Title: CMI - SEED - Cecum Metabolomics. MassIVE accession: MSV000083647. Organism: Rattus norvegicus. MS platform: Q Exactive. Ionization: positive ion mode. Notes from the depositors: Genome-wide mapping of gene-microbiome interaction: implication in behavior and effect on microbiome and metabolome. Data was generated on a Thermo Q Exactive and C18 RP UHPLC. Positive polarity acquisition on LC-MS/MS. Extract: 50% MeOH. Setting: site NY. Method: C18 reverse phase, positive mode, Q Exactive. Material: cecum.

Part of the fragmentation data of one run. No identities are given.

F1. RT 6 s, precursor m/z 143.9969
strong (>30%): 84.9598 122.0192 120.0237
medium (5-30%): 102.9703 121.9661 97.0075
weak (<5%): 120.9811

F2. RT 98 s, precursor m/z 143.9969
strong (>30%): 84.9598 122.0192 120.0236
medium (5-30%): 97.0077 102.9703 121.9660 120.9809
weak (<5%): 102.0130

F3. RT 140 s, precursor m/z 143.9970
strong (>30%): 84.9598 122.0192 120.0236
medium (5-30%): 121.9662 97.0076 102.9701 120.9806
weak (<5%): 102.0132

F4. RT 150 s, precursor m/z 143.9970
strong (>30%): 84.9598 120.0236 122.0192 121.9661
medium (5-30%): 97.0077 102.9702 102.0131 120.9808

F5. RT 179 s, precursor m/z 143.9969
strong (>30%): 84.9598 120.0235 122.0191 121.9660 97.0075
medium (5-30%): 102.9702 62.9294 102.0129 60.9580 103.9556

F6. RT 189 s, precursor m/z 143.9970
strong (>30%): 84.9598 122.0192 120.0236 121.9661
medium (5-30%): 97.0075 102.9706 62.9295 103.9556 78.9973 102.0128

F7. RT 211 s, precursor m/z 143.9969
strong (>30%): 122.0192 84.9598 120.0236 121.9661 97.0076
medium (5-30%): 79.0181 102.9701 62.9295 78.9973 120.9807

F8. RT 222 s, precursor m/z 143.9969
strong (>30%): 122.0192 121.9661 84.9598 120.0236
medium (5-30%): 97.0076 102.9702 62.9295 60.9581 103.9556 78.9974

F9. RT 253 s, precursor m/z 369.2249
strong (>30%): 369.2250
medium (5-30%): 351.2342 157.1017 159.1169 105.0697 333.2196 337.1170 107.0857 145.1019 173.1332

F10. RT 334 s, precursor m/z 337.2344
strong (>30%): 337.2309
medium (5-30%): 209.1318 319.2422 227.1432 227.1807 81.0700 56.8974 199.1484

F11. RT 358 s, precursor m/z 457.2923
strong (>30%): 457.2855
medium (5-30%): 397.2701 181.1306 85.9429 58.0383 55.9219

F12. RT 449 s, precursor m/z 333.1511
strong (>30%): 333.1507
medium (5-30%): 331.1358 55.9349
weak (<5%): 90.9476 72.9372

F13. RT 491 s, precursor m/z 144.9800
strong (>30%): 121.9662
medium (5-30%): 62.9295 103.9556
weak (<5%): 144.9821

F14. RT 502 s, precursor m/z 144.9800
strong (>30%): 121.9661
medium (5-30%): 62.9295 103.9556
weak (<5%): 144.9821

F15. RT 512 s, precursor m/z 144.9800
strong (>30%): 121.9661
medium (5-30%): 62.9295 103.9555
weak (<5%): 144.9822

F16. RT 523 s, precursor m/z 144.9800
strong (>30%): 121.9661
medium (5-30%): 62.9295 103.9556
weak (<5%): 144.9822

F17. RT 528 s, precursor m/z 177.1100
strong (>30%): 177.1140
medium (5-30%): 136.0871 153.9375 119.0492 88.0219 134.0706 135.9258 137.0942
weak (<5%): 62.9775

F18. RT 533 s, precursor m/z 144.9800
strong (>30%): 121.9662
medium (5-30%): 62.9295 103.9556

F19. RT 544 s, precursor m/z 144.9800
strong (>30%): 121.9662
medium (5-30%): 62.9295 103.9556
weak (<5%): 144.9825

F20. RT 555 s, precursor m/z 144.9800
strong (>30%): 121.9662
medium (5-30%): 62.9295 103.9555
weak (<5%): 144.9822

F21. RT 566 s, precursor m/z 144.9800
strong (>30%): 121.9661
medium (5-30%): 62.9295 103.9556
weak (<5%): 144.9823

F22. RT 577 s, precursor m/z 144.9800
strong (>30%): 121.9662
medium (5-30%): 62.9294 103.9556
weak (<5%): 120.9650 144.9821

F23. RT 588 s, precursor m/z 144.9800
strong (>30%): 121.9662
medium (5-30%): 62.9295 103.9556
weak (<5%): 144.9823

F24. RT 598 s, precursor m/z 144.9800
strong (>30%): 121.9661
medium (5-30%): 62.9295 103.9554
weak (<5%): 144.9823

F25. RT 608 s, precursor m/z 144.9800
strong (>30%): 121.9662
medium (5-30%): 62.9295 103.9555 144.9822

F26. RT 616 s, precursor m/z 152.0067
strong (>30%): 88.0046 97.0099
medium (5-30%): 68.0501

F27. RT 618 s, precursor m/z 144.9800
strong (>30%): 121.9662
medium (5-30%): 62.9295 103.9556

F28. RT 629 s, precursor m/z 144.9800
strong (>30%): 121.9662
medium (5-30%): 62.9295 103.9556
weak (<5%): 144.9822

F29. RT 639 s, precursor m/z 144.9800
strong (>30%): 121.9662
medium (5-30%): 62.9295 103.9557

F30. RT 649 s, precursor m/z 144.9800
strong (>30%): 121.9661
medium (5-30%): 62.9295 103.9555

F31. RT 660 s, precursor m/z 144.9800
strong (>30%): 121.9661
medium (5-30%): 62.9295 103.9555

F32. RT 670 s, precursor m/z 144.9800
strong (>30%): 121.9662
medium (5-30%): 62.9295 103.9556

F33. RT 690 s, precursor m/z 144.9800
strong (>30%): 121.9661
medium (5-30%): 62.9294 103.9556

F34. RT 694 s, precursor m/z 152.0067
strong (>30%): 88.0044 97.0095
medium (5-30%): 121.0260 103.8937
